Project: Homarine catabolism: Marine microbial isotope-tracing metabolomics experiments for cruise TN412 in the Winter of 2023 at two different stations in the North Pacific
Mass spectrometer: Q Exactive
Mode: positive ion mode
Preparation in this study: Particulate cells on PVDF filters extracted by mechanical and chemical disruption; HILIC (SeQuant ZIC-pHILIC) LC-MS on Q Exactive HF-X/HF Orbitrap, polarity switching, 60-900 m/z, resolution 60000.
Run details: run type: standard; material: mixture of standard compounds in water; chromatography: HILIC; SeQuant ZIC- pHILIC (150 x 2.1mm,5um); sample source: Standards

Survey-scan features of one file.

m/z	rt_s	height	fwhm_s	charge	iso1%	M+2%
167.047	654	2.7e4	27	-	-	-
245.096	655	3.4e4	35	-	-	-
383.218	655	2.8e4	18	-	-	-
99.045	655	2.6e4	6	-	-	-
112.076	655	2.6e4	8	-	-	-
145.086	656	1.5e5	17	-	-	-
113.110	656	1.2e5	35	-	-	-
164.029	656	4.4e4	12	-	-	-
95.019	656	3.7e4	41	-	-	-
97.029	656	3.3e4	16	-	-	-
182.028	656	2.7e4	13	-	-	-
112.421	656	2.6e4	7	-	-	-
199.169	657	2.9e4	30	-	-	-
97.017	657	2.6e4	4	-	-	-
265.177	658	4.7e4	43	-	-	-
216.095	658	3.4e4	26	-	-	-
241.004	658	2.9e4	31	-	-	-
223.987	659	4.0e4	35	-	-	-
105.045	659	3.0e4	10	-	-	-
95.050	661	5.9e4	7	-	-	-
126.055	662	6.1e4	11	-	-	-
94.546	663	8.7e4	20	-	-	-
112.421	663	3.2e4	8	-	-	-
274.057	664	5.1e4	26	-	-	-
274.090	665	1.1e5	17	-	-	-
120.972	665	9.8e4	21	-	-	-
95.050	665	6.0e4	4	-	-	-
219.989	665	4.8e4	19	-	-	-
297.093	665	3.4e4	10	-	-	-
236.953	665	3.4e4	23	-	-	-
258.110	666	2.2e5	11	-	-	-
128.954	666	1.3e5	28	-	-	-
145.061	666	5.5e4	11	-	-	-
238.988	666	3.0e4	21	-	-	-
206.103	666	2.9e4	18	-	-	-
170.027	666	2.7e4	9	-	-	-
339.264	666	2.7e4	19	-	-	-
338.056	666	2.6e4	29	-	-	-
315.104	667	3.0e4	14	-	-	-
141.114	667	2.8e4	30	-	-	-
158.154	667	2.8e4	36	-	-	-
178.963	667	2.8e4	16	-	-	-
96.045	668	6.8e4	13	-	-	-
162.929	668	3.0e4	24	-	-	-
185.077	668	2.8e4	19	-	-	-
220.920	669	3.0e4	18	-	-	-
160.023	669	2.8e4	21	-	-	-
114.559	669	2.7e4	9	-	-	-
215.088	669	2.6e4	6	-	-	-
267.977	669	2.5e4	5	-	-	-
122.547	669	2.5e4	5	-	-	-
112.051	669	4.0e4	6	-	-	-
239.985	669	3.6e4	18	-	-	-
139.098	669	3.4e4	8	-	-	-
170.092	669	3.4e4	29	-	-	-
163.076	669	2.7e4	23	-	-	-
284.988	669	2.6e4	17	-	-	-
111.069	670	3.8e4	21	-	-	-
171.960	670	2.9e4	22	-	-	-
137.984	671	4.9e4	34	-	-	-
218.039	671	3.2e4	13	-	-	-
153.139	671	2.8e4	19	-	-	-
259.008	672	4.6e4	29	-	-	-
278.995	672	2.9e4	12	-	-	-
94.546	673	8.3e4	8	-	-	-
219.073	673	7.3e4	13	-	-	-
179.997	673	3.5e4	16	-	-	-
154.948	673	3.2e4	27	-	-	-
130.933	673	2.8e4	8	-	-	-
115.050	673	2.7e4	7	-	-	-
240.022	674	3.9e4	11	-	-	-
244.935	674	3.0e4	19	-	-	-
157.074	676	1.1e5	18	-	-	-
105.045	676	3.0e4	13	-	-	-
93.045	677	1.7e5	24	-	-	-
127.073	677	1.0e5	62	-	-	-
199.006	677	2.8e4	20	-	-	-
178.059	678	7.0e4	22	-	-	-
128.082	678	6.4e4	12	-	-	-
141.077	678	4.7e4	7	-	-	-
99.532	678	4.4e4	12	-	-	-
155.093	678	3.5e4	13	-	-	-
182.093	678	3.2e4	17	-	-	-
165.077	678	3.2e4	16	-	-	-
200.042	678	2.9e4	26	-	-	-
194.104	678	2.7e4	21	-	-	-
138.027	678	2.7e4	14	-	-	-
112.051	679	4.3e4	7	-	-	-
82.053	679	4.2e4	28	-	-	-
253.023	679	3.1e4	6	-	-	-
94.547	681	6.8e4	10	-	-	-
95.050	681	6.3e4	12	-	-	-
141.000	682	1.7e5	40	-	-	-
227.053	682	1.3e5	11	-	-	-
305.059	682	9.2e4	17	-	-	-
264.045	682	4.9e4	10	-	-	-
187.060	682	4.4e4	14	-	-	-
299.055	682	4.1e4	12	-	-	-
205.071	682	3.4e4	10	-	-	-
343.296	682	3.1e4	38	-	-	-
97.089	682	3.0e4	14	-	-	-
243.067	682	3.0e4	6	-	-	-
304.025	682	2.8e4	15	-	-	-
91.042	682	2.6e4	4	-	-	-
252.068	682	3.7e4	11	-	-	-
132.102	682	3.6e4	7	-	-	-
199.180	682	3.0e4	17	-	-	-
312.104	683	1.4e5	13	1	22	-
340.036	683	1.1e5	11	-	-	-
158.081	683	6.3e4	26	-	-	-
142.086	683	4.4e4	11	-	-	-
112.051	683	3.7e4	8	-	-	-
73.065	683	3.1e4	41	-	-	-
114.956	683	2.7e4	8	-	-	-
157.980	683	2.5e4	24	-	-	-
283.077	684	2.0e5	14	-	-	-
123.007	684	5.5e4	11	-	-	-
257.153	684	4.8e4	11	-	-	-
215.102	684	3.4e4	17	-	-	-
221.079	684	3.1e4	9	-	-	-
285.075	684	2.9e4	15	-	-	-
94.546	685	1.1e5	14	-	-	-
194.077	685	1.1e5	11	-	-	-
84.056	685	9.9e4	68	-	-	-
102.034	685	9.5e4	29	-	-	-
102.067	685	7.7e4	7	-	-	-
131.082	685	5.0e4	12	-	-	-
115.123	685	4.5e4	27	-	-	-
85.029	685	3.7e4	14	-	-	-
91.051	685	3.6e4	10	-	-	-
161.092	685	3.4e4	13	-	-	-
114.055	686	2.3e5	11	-	-	-
382.046	686	8.6e4	11	-	-	-
103.051	686	5.3e4	7	-	-	-
163.033	686	4.0e4	10	-	-	-
173.992	686	4.0e4	10	-	-	-
375.113	686	3.9e4	14	-	-	-
144.077	686	3.8e4	25	-	-	-
226.022	686	3.3e4	32	-	-	-
195.088	686	3.2e4	9	-	-	-
374.079	686	3.2e4	6	-	-	-
334.098	686	3.2e4	5	-	-	-
115.087	686	3.0e4	6	-	-	-
198.009	686	2.9e4	13	-	-	-
193.044	686	2.7e4	12	-	-	-
191.111	686	2.6e4	5	-	-	-
68.050	687	1.7e5	12	-	-	-
250.051	687	1.0e5	16	-	-	-
343.153	687	7.6e4	7	-	-	-
124.037	687	6.3e4	61	-	-	-
180.073	687	6.2e4	13	-	-	-
99.044	687	5.9e4	12	-	-	-
330.115	687	5.6e4	13	-	-	-
328.082	687	5.1e4	13	-	-	-
235.054	687	4.5e4	9	-	-	-
365.105	687	3.9e4	5	-	-	-
332.147	687	3.7e4	10	-	-	-
222.113	687	3.5e4	28	-	-	-
354.099	687	2.7e4	13	-	-	-
236.088	688	1.2e5	11	-	-	-
80.050	688	9.1e4	72	-	-	-
112.051	688	4.6e4	17	-	-	-
431.170	688	3.7e4	8	-	-	-
210.059	688	3.6e4	7	-	-	-
98.995	688	2.8e4	30	-	-	-
216.095	688	2.7e4	17	-	-	-
135.102	688	2.6e4	7	-	-	-
334.087	689	4.2e4	14	-	-	-
284.079	689	3.8e4	15	-	-	-
122.547	689	3.4e4	6	-	-	-
223.096	689	3.2e4	21	-	-	-
113.110	692	1.4e5	26	-	-	-
213.094	692	4.0e4	16	-	-	-
140.997	692	3.9e4	11	-	-	-
182.024	692	6.2e4	18	-	-	-
270.148	692	4.1e4	20	-	-	-
105.045	692	4.0e4	8	-	-	-
93.041	692	3.7e4	72	-	-	-
167.093	692	3.6e4	29	-	-	-
176.093	692	3.6e4	5	-	-	-
227.149	692	3.6e4	5	-	-	-
201.039	692	3.4e4	7	-	-	-
167.068	692	3.3e4	49	-	-	-
336.326	692	3.2e4	8	-	-	-
102.092	693	1.5e5	200	-	-	-
94.547	693	8.7e4	7	-	-	-
241.019	693	3.9e4	43	-	-	-
240.998	693	3.3e4	21	-	-	-
95.050	694	7.4e4	16	-	-	-
263.070	694	6.6e4	12	-	-	-
180.159	694	6.3e4	18	-	-	-
154.098	694	4.6e4	18	-	-	-
118.035	694	4.5e4	17	-	-	-
105.111	694	4.2e4	4	-	-	-
188.092	694	3.8e4	18	-	-	-
323.103	694	3.6e4	8	-	-	-
163.098	694	2.9e4	22	-	-	-
440.110	695	1.9e5	8	-	-	-
132.472	695	8.3e4	6	-	-	-
206.103	695	6.4e4	13	-	-	-
